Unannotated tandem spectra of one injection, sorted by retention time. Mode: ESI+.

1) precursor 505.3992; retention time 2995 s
487.4301 <1000>; 488.3912 <136>; 447.3524 <125>; 473.5037 <110>; 469.7077 <109>; 445.4717 <105>; 417.2673 <70>; 449.4860 <65>; 283.1173 <56>; 477.7581 <54>; 407.2897 <54>; 459.5365 <53>; 429.3902 <45>; 489.2859 <42>; 391.4192 <41>; 281.0518 <41>; 460.5227 <40>; 295.2314 <39>; 496.9904 <37>; 434.9338 <36>; 448.4630 <35>; 378.2679 <32>; 375.3758 <32>; 389.4683 <32>; 387.7594 <30>; 379.7010 <29>; 355.1245 <28>; 265.2790 <27>

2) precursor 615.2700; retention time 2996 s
598.3436 <1000>; 597.7051 <399>; 328.3561 <262>; 239.1850 <232>; 327.3100 <222>; 342.0591 <119>; 241.2847 <72>; 596.6344 <69>; 340.1004 <45>; 341.1021 <35>

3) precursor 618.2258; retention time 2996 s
618.2245 <1000>; 520.5829 <92>; 309.2805 <44>; 106.8900 <33>; 213.0559 <29>; 307.1483 <27>; 148.1485 <27>; 130.8737 <27>; 149.8995 <26>; 578.8630 <26>; 236.0112 <25>; 604.0595 <24>; 159.8539 <24>; 430.4219 <23>

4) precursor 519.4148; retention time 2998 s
501.5110 <1000>; 502.5939 <199>; 463.4842 <160>; 487.5539 <117>; 474.5595 <101>; 477.4550 <76>; 483.5492 <69>; 461.3838 <66>; 459.4271 <61>; 377.4447 <55>; 473.4824 <53>; 475.5065 <52>; 503.2682 <43>; 393.1980 <39>; 460.5309 <37>; 484.2973 <32>; 431.4640 <32>; 237.2561 <29>; 363.3281 <26>; 462.7565 <26>; 489.5719 <26>; 191.1807 <25>; 297.2776 <25>; 427.4598 <23>; 476.4789 <23>; 443.4041 <22>; 351.3739 <21>; 407.4875 <21>

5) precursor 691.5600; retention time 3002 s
184.0729 <1000>; 185.0765 <286>; 186.0771 <120>; 124.9994 <24>

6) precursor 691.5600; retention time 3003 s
184.0750 <1000>; 185.0340 <314>; 673.6525 <210>; 186.0228 <128>; 672.7804 <47>; 567.5211 <26>

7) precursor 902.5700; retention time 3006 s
283.2625 <1000>; 227.1996 <701>; 171.1371 <407>; 184.0725 <407>; 309.2778 <274>; 255.2306 <257>; 133.0853 <228>; 228.2030 <158>; 284.2657 <146>; 199.1682 <111>; 177.1113 <80>; 310.2800 <77>; 172.1400 <57>; 95.0860 <48>; 251.9532 <45>; 355.3686 <40>; 366.9353 <35>; 652.0106 <35>; 341.1498 <34>; 326.0973 <34>; 406.6901 <34>; 486.5685 <34>; 648.4313 <34>; 131.0705 <33>; 772.4029 <32>; 288.7878 <32>; 732.7286 <32>; 819.4316 <31>

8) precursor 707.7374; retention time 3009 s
184.0729 <1000>; 185.0766 <315>; 186.0772 <241>; 187.0807 <31>; 651.4139 <26>; 124.9993 <23>

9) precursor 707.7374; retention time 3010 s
354.3680 <1000>; 689.6876 <188>; 184.0409 <108>; 651.4907 <61>; 185.0082 <53>; 186.0093 <28>; 355.1388 <25>

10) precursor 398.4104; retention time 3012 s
370.4032 <1000>; 380.3878 <564>; 368.3880 <142>; 352.3909 <117>; 213.0538 <111>; 97.1009 <109>; 99.0800 <89>; 300.3267 <71>; 324.3633 <65>; 127.0749 <56>; 109.0643 <55>; 354.3730 <52>; 322.3461 <41>; 111.1167 <40>; 350.3775 <32>; 296.3312 <30>; 125.1337 <30>; 128.0708 <29>; 184.0725 <28>; 100.0833 <28>; 338.3762 <27>; 149.1321 <26>; 110.0683 <26>; 212.2369 <25>; 124.1194 <22>

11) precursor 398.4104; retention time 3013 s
380.3939 <1000>; 370.4514 <986>; 299.1534 <335>; 381.2417 <264>; 328.3729 <116>; 368.4197 <110>; 127.0107 <87>; 338.3659 <75>; 199.0784 <52>; 324.3684 <52>; 352.4102 <52>; 310.2180 <50>; 362.3734 <45>; 363.4378 <43>; 340.4042 <43>; 300.2570 <40>; 128.1160 <37>; 369.1868 <30>; 109.1088 <28>; 125.1269 <28>; 145.1361 <25>; 356.1404 <25>; 342.3269 <24>; 353.4019 <23>; 327.1736 <23>; 165.9424 <23>; 268.2650 <21>

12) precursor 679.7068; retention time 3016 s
184.0727 <1000>; 340.3562 <373>; 185.0763 <172>

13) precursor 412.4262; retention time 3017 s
301.1399 <1000>; 394.4023 <410>; 189.0151 <219>; 171.0050 <117>; 326.3394 <54>; 356.3848 <52>; 123.1154 <42>; 95.0853 <41>; 352.3921 <40>; 99.0801 <39>; 109.1006 <37>; 97.1013 <37>; 370.3672 <37>; 142.1222 <36>; 100.0756 <35>; 143.9513 <32>; 234.1684 <31>; 352.3589 <29>; 126.0227 <28>; 347.7496 <28>; 305.7786 <28>; 227.0046 <27>

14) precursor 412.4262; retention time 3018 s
394.3761 <1000>; 395.3305 <471>; 301.1162 <278>; 377.3718 <211>; 342.3530 <124>; 352.3910 <82>; 370.3916 <63>; 310.3611 <61>; 353.3099 <57>; 366.4490 <51>; 369.6968 <48>; 356.3923 <43>; 376.4390 <43>; 383.4666 <37>; 367.3990 <34>; 382.4563 <33>; 167.1543 <30>; 354.3458 <28>; 123.1588 <24>; 313.2934 <23>; 183.2120 <22>; 396.1898 <22>; 281.2520 <22>; 226.1284 <21>

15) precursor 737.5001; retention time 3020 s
596.5791 <1000>; 184.0719 <407>; 719.6901 <222>; 661.6246 <206>; 552.7621 <154>; 720.7694 <126>; 719.0038 <102>; 311.3170 <93>; 595.5985 <80>; 679.6061 <77>; 185.1716 <71>; 255.2967 <64>; 227.2643 <55>; 639.7952 <52>; 281.2819 <43>; 678.8688 <40>; 511.5208 <38>; 551.6810 <38>; 678.0908 <36>; 597.5973 <35>; 312.3324 <32>; 256.1894 <28>; 605.7577 <26>; 547.4462 <23>; 309.3669 <22>; 617.6864 <21>; 677.2042 <21>; 702.0557 <20>

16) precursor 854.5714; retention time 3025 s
184.0355 <1000>; 767.6129 <647>; 837.7173 <161>; 836.5906 <106>; 769.6853 <83>; 795.6737 <66>; 794.7992 <36>; 599.6775 <35>; 542.3832 <32>; 570.4542 <31>; 796.7161 <31>; 711.8044 <30>; 805.7417 <28>; 591.5001 <24>; 718.6057 <24>; 821.4319 <23>; 712.6670 <22>; 753.7095 <22>

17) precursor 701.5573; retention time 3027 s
184.0360 <1000>; 683.6598 <230>; 701.5511 <119>; 642.5427 <56>; 641.4820 <47>

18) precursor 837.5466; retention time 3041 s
184.0726 <1000>; 569.4510 <827>; 146.9812 <692>; 693.4428 <594>; 654.6129 <482>; 752.5162 <474>; 227.2001 <232>; 778.6022 <217>; 547.4701 <210>; 185.0760 <121>; 207.9972 <117>; 228.2036 <114>; 652.5306 <81>; 255.2315 <55>; 229.2089 <35>; 706.7371 <30>; 106.8898 <29>; 102.0116 <29>; 594.4405 <27>; 417.7077 <26>; 201.7833 <26>; 414.8972 <24>; 313.3677 <23>

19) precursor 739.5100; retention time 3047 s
184.0726 <1000>; 739.5204 <203>; 185.0762 <134>; 155.0095 <68>; 680.4314 <62>; 624.3868 <57>; 556.4393 <51>; 608.6668 <49>; 568.3222 <36>; 146.9812 <33>; 211.0357 <32>; 598.4858 <30>; 265.2511 <22>; 534.4573 <21>; 95.0854 <21>

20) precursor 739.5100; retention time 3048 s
680.6589 <1000>; 679.7191 <487>; 184.0399 <271>; 598.6799 <257>; 721.7397 <211>; 603.7249 <69>; 681.5347 <67>; 722.7876 <56>; 663.5085 <54>; 556.6107 <51>; 608.7939 <50>; 678.9661 <49>; 597.7341 <48>; 624.5482 <44>; 185.1567 <40>; 720.6270 <40>; 667.7445 <37>; 641.6501 <36>; 607.6755 <28>; 547.7390 <26>; 709.4286 <26>; 623.6712 <25>; 352.7305 <24>; 635.5194 <24>; 651.5258 <23>; 714.6564 <23>; 427.3388 <22>; 609.6087 <22>

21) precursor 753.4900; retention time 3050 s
570.4554 <1000>; 146.9813 <966>; 694.4471 <548>; 548.4730 <398>; 569.4534 <153>; 184.0726 <114>; 693.4449 <56>; 147.9848 <44>; 547.4735 <44>; 439.2209 <20>

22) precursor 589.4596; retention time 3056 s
571.5770 <1000>; 531.5279 <433>; 570.6234 <170>; 533.3083 <138>; 529.5408 <125>; 572.5327 <111>; 553.7064 <103>; 543.6323 <81>; 557.6019 <73>; 501.5907 <66>; 530.7904 <44>; 477.4442 <42>; 561.5914 <41>; 265.2562 <40>; 513.3886 <37>; 305.2595 <36>; 253.2102 <35>; 341.1548 <35>; 488.5073 <32>; 307.3032 <31>; 545.5802 <31>; 417.3170 <29>; 351.3256 <28>; 556.8920 <28>; 205.2055 <27>; 445.3575 <27>; 339.3893 <26>; 547.4916 <26>

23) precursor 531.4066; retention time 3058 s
345.2706 <1000>; 513.4644 <688>; 273.2108 <427>; 291.2175 <310>; 475.3928 <77>; 111.0923 <58>; 167.2189 <35>; 185.1712 <33>; 363.2961 <24>; 346.2734 <21>

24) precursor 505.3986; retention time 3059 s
487.5146 <1000>; 459.3767 <158>; 488.4927 <148>; 445.4757 <118>; 473.6677 <84>; 431.4736 <80>; 497.0645 <80>; 469.5348 <56>; 283.1619 <51>; 417.3041 <49>; 489.4135 <37>; 265.3222 <36>; 475.4200 <35>; 193.2003 <35>; 435.6630 <34>; 391.3519 <30>; 235.2227 <29>; 377.3667 <28>; 225.2423 <26>; 245.1671 <26>; 461.5592 <25>; 277.3151 <25>; 437.4343 <24>; 323.3373 <24>; 355.3708 <23>; 121.1303 <22>; 343.3266 <21>; 221.2788 <20>

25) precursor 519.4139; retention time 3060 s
501.6129 <1000>; 502.7238 <219>; 461.4730 <104>; 459.5179 <84>; 487.5526 <84>; 377.4180 <46>; 473.5456 <37>; 463.5008 <36>; 389.4020 <35>; 406.4790 <32>; 443.3697 <30>; 264.2910 <30>; 323.2663 <28>; 267.2587 <28>; 425.4581 <26>; 393.4383 <25>; 447.6869 <25>; 491.7336 <23>; 281.0653 <22>; 251.2863 <22>; 151.1068 <21>; 163.1821 <20>; 253.2259 <20>

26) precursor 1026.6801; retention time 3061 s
1009.7410 <1000>; 1008.8082 <732>; 753.4677 <177>; 522.6369 <153>; 903.9169 <125>; 557.6111 <123>; 647.6265 <121>; 227.2178 <119>; 497.4995 <109>; 864.9678 <104>; 1010.5002 <102>; 846.7910 <92>; 994.9297 <88>; 255.2369 <83>; 578.2805 <82>; 970.6449 <82>; 856.6720 <75>; 914.9597 <75>; 876.8560 <73>; 539.6250 <70>; 688.7255 <70>; 717.5522 <67>; 702.2390 <66>; 519.2682 <65>; 807.6862 <62>; 699.8739 <59>; 995.9615 <58>; 967.0570 <58>

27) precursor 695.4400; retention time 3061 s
363.1706 <1000>; 184.0727 <705>; 221.1526 <600>; 419.2331 <287>; 185.0762 <221>; 307.1082 <200>; 186.0769 <160>; 193.1579 <136>; 527.2528 <104>; 583.3159 <92>; 499.2587 <78>; 137.0956 <63>; 639.3799 <60>; 555.3204 <56>; 179.1423 <43>; 109.1010 <39>; 535.2957 <39>; 146.9811 <37>; 153.0904 <28>; 591.3554 <27>; 475.2946 <27>; 151.1113 <25>; 611.3823 <21>

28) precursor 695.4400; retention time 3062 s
639.4573 <1000>; 647.4924 <978>; 475.3361 <465>; 419.2557 <382>; 363.1820 <121>; 677.5574 <100>; 621.4554 <92>; 184.0148 <88>; 583.3729 <85>; 611.4790 <52>; 570.5236 <46>; 648.2256 <39>; 593.4522 <37>; 565.3939 <35>; 661.5535 <33>; 336.2983 <30>; 185.0216 <29>; 537.4056 <28>; 640.4382 <25>; 676.9378 <23>; 571.6393 <22>

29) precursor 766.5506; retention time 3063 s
708.7731 <1000>; 707.6216 <956>; 184.0171 <819>; 749.6014 <797>; 625.6102 <732>; 372.3236 <573>; 748.7411 <444>; 373.3806 <436>; 354.4127 <218>; 690.8496 <197>; 706.8148 <182>; 672.8390 <178>; 337.3854 <144>; 679.5553 <138>; 730.9587 <113>; 583.5711 <108>; 355.4082 <104>; 732.0706 <89>; 581.7369 <86>; 688.9309 <76>; 723.5441 <73>; 455.4062 <72>; 734.7546 <67>; 689.9664 <67>; 623.6201 <67>; 374.2262 <55>; 747.8470 <50>; 403.4112 <47>

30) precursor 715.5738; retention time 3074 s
184.1031 <1000>; 655.5521 <268>; 697.7224 <189>; 656.5527 <182>; 531.5447 <34>; 532.5222 <21>; 696.9602 <21>

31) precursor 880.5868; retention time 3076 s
286.9514 <1000>; 862.6633 <481>; 793.6323 <454>; 625.6804 <368>; 863.5955 <339>; 848.5448 <274>; 184.0011 <252>; 820.8026 <236>; 309.3064 <225>; 844.8082 <176>; 823.0378 <166>; 603.6998 <162>; 821.6133 <127>; 872.0800 <118>; 771.8154 <116>; 284.3042 <108>; 695.6034 <107>; 556.6095 <101>; 762.7716 <97>; 310.2751 <89>; 730.6658 <85>; 822.3744 <84>; 845.8313 <83>; 768.5200 <82>; 714.6710 <81>; 804.9141 <79>; 606.6100 <79>; 392.3514 <78>

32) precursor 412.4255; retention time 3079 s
394.4517 <1000>; 395.4148 <112>; 301.2990 <80>; 377.4571 <30>

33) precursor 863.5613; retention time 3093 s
778.7150 <1000>; 845.8549 <692>; 678.6572 <664>; 831.7504 <626>; 577.6899 <482>; 309.3417 <288>; 651.6007 <205>; 846.7573 <203>; 789.7333 <191>; 603.6778 <173>; 803.8126 <170>; 805.7819 <152>; 581.4452 <136>; 804.7203 <134>; 505.2360 <107>; 650.5994 <102>; 287.0911 <100>; 597.6537 <91>; 775.8323 <91>; 765.7793 <90>; 751.6853 <90>; 800.6910 <90>; 776.7832 <83>; 845.0372 <80>; 828.0068 <79>; 787.6969 <78>; 748.6646 <78>; 828.7325 <78>

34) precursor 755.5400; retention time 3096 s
184.0669 <1000>; 185.0995 <157>; 696.5686 <130>; 695.5917 <96>; 460.4619 <58>; 737.7725 <55>; 697.7208 <33>; 572.6716 <25>; 709.6718 <21>; 643.8055 <21>

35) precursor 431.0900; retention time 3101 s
361.0250 <1000>; 343.0147 <480>; 149.0444 <415>; 98.9839 <195>; 359.0274 <172>; 360.0280 <157>; 151.0410 <149>; 201.1266 <112>; 167.0549 <110>; 326.9829 <106>; 202.1299 <105>; 341.0167 <89>; 342.0173 <78>; 225.0418 <58>; 150.0430 <51>; 169.0513 <47>; 344.9935 <46>; 227.0380 <43>; 147.0650 <26>; 431.0859 <26>; 208.9528 <24>; 173.0957 <20>

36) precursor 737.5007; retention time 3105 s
184.0728 <1000>; 185.0752 <274>; 639.4376 <267>; 554.4899 <219>; 605.3736 <163>; 327.1746 <134>; 324.9737 <109>; 345.1819 <93>; 299.1414 <85>; 146.9814 <84>; 549.3085 <83>; 344.3381 <74>; 335.3639 <74>; 116.0518 <71>; 568.4678 <70>; 677.2276 <69>; 221.2629 <66>; 152.8394 <64>; 337.1186 <63>; 97.8796 <58>; 113.8848 <56>; 175.0663 <56>

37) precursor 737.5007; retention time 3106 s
679.5227 <1000>; 719.6729 <394>; 678.6018 <364>; 639.5533 <340>; 552.6764 <294>; 596.6413 <201>; 720.5621 <111>; 718.8890 <95>; 184.0973 <94>; 677.7073 <68>; 551.6069 <64>; 647.4553 <51>; 661.7009 <49>; 701.6918 <44>; 676.6086 <42>; 691.6381 <41>; 681.6321 <40>; 702.6555 <36>; 705.7330 <36>; 681.0275 <33>; 707.5300 <30>; 650.6261 <29>; 590.5067 <27>; 595.5742 <26>; 607.4825 <26>; 663.6809 <24>; 650.0157 <23>; 625.7090 <23>

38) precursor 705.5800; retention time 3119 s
184.0704 <1000>; 185.0244 <243>; 687.7707 <152>; 185.9938 <68>; 686.6685 <61>

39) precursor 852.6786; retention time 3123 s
283.2935 <1000>; 227.1787 <595>; 255.2336 <314>; 652.6686 <151>; 793.5244 <71>; 368.4187 <70>; 597.5966 <66>; 369.4024 <62>; 651.8326 <48>; 835.7390 <46>; 734.7090 <41>; 834.7751 <39>; 284.2244 <34>; 359.2397 <31>; 752.8760 <30>; 327.2642 <29>; 271.2965 <26>; 402.3365 <24>

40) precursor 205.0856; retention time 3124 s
149.1618 <1000>; 187.1519 <409>; 163.1373 <347>; 121.0321 <327>; 177.2074 <216>; 147.1432 <154>; 159.1829 <153>; 188.1311 <107>; 164.0726 <105>; 194.9636 <103>; 144.1111 <38>

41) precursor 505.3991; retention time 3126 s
487.5117 <1000>; 488.5458 <170>; 469.5535 <124>; 475.5281 <97>; 497.1710 <90>; 447.4284 <88>; 459.3421 <72>; 221.2576 <68>; 463.7018 <65>; 165.1362 <60>; 461.4697 <51>; 337.3927 <47>; 283.1651 <45>; 379.3848 <44>; 496.1998 <41>; 435.5196 <41>; 375.3881 <37>; 137.1063 <37>; 460.5302 <36>; 443.5345 <34>; 211.1945 <32>; 448.8907 <30>; 363.3510 <30>; 377.4522 <29>; 213.1833 <29>; 163.1430 <28>; 333.3903 <27>; 347.4035 <26>

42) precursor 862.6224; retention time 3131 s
844.7365 <1000>; 520.5699 <336>; 731.6512 <150>; 538.5726 <93>; 677.6836 <57>; 830.6959 <44>; 730.6621 <39>; 845.7861 <36>; 700.5576 <22>

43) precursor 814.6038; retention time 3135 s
629.6509 <1000>; 627.6281 <251>; 283.2820 <249>; 673.5992 <240>; 628.6908 <159>; 796.7544 <133>; 184.1217 <106>; 755.5493 <105>; 756.8003 <63>; 797.7628 <50>; 630.6617 <26>

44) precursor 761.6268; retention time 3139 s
184.0250 <1000>; 576.6910 <265>; 185.0155 <206>; 743.8516 <184>; 703.8411 <137>; 506.1720 <118>; 283.1916 <104>; 281.0755 <88>; 282.0728 <84>; 620.6678 <72>; 744.7987 <69>; 702.8999 <63>; 504.2430 <58>; 505.3170 <54>; 575.7234 <51>; 718.6460 <45>; 309.2988 <44>; 431.1604 <39>; 284.0774 <36>; 729.8903 <36>; 731.8778 <36>; 432.4350 <35>; 742.8124 <35>; 701.7823 <34>; 185.7973 <30>; 577.7850 <28>; 342.1242 <27>; 532.6371 <27>

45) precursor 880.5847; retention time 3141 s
184.0408 <1000>; 625.6791 <196>; 862.8210 <132>; 848.8788 <57>; 309.3526 <55>; 624.6328 <40>; 570.5145 <34>; 310.2948 <32>; 820.7236 <32>; 614.7218 <31>; 552.4020 <31>; 550.5000 <28>; 822.7435 <26>; 793.7643 <24>; 481.0770 <22>; 821.9962 <22>; 863.7675 <21>; 874.2521 <21>

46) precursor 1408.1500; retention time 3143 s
704.7172 <1000>; 887.8015 <717>; 703.7141 <677>; 888.7830 <463>; 705.7207 <443>; 886.7708 <368>; 718.8121 <35>; 686.7731 <33>; 717.7255 <24>; 719.7203 <21>

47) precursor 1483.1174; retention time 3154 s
963.7402 <1000>; 780.6835 <786>; 703.7092 <461>; 794.6691 <87>; 779.9948 <29>; 717.7366 <26>; 703.0856 <24>; 685.8068 <21>

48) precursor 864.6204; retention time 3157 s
679.6732 <1000>; 846.7893 <507>; 847.7290 <186>; 806.7820 <132>; 832.8282 <130>; 540.6792 <120>; 522.5791 <105>; 609.6395 <65>; 804.6399 <62>; 805.7448 <61>; 521.6041 <60>; 702.6763 <60>; 774.8848 <58>; 326.4055 <56>; 828.7642 <48>; 283.2947 <47>; 719.8475 <38>; 395.2899 <37>; 677.9458 <37>; 651.6611 <37>; 437.4616 <34>; 733.8303 <31>; 255.0542 <28>; 297.3401 <28>; 578.6573 <28>; 577.4747 <26>; 752.7684 <25>; 848.3651 <25>

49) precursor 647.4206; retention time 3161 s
591.3585 <1000>; 647.4208 <756>; 535.2960 <680>; 479.2338 <98>

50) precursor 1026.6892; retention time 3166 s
540.5898 <1000>; 1008.8138 <612>; 864.6820 <348>; 522.6364 <338>; 994.8260 <266>; 702.6815 <182>; 991.8359 <151>; 487.4850 <121>; 1014.0848 <114>; 1009.8328 <112>; 980.1354 <99>; 998.8401 <94>; 968.9590 <89>; 867.8995 <88>; 951.0100 <84>; 418.3861 <77>; 953.1569 <69>; 967.9009 <68>; 790.8569 <68>; 926.8057 <63>; 996.0616 <62>; 420.1610 <61>; 782.8098 <60>; 255.3032 <58>; 868.7172 <55>; 450.3714 <52>; 995.4365 <51>; 608.5825 <50>

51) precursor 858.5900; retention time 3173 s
184.0579 <1000>; 673.7434 <533>; 771.6318 <335>; 185.0411 <289>; 651.6290 <127>; 840.8209 <104>; 186.0159 <86>; 207.9734 <68>; 760.7266 <61>; 799.6819 <48>; 713.6864 <39>; 262.0862 <36>; 603.7719 <36>; 826.6902 <32>; 742.7489 <28>; 770.5369 <24>; 571.4780 <24>

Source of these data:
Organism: Homo sapiens
Mass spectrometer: LTQ Orbitrap Velos
This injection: method: lipidomics LC-MS/MS, HSST3 column, positive mode; treatment: icMERS-CoV infection; time: 12 h; material: primary lung fibroblasts
Title: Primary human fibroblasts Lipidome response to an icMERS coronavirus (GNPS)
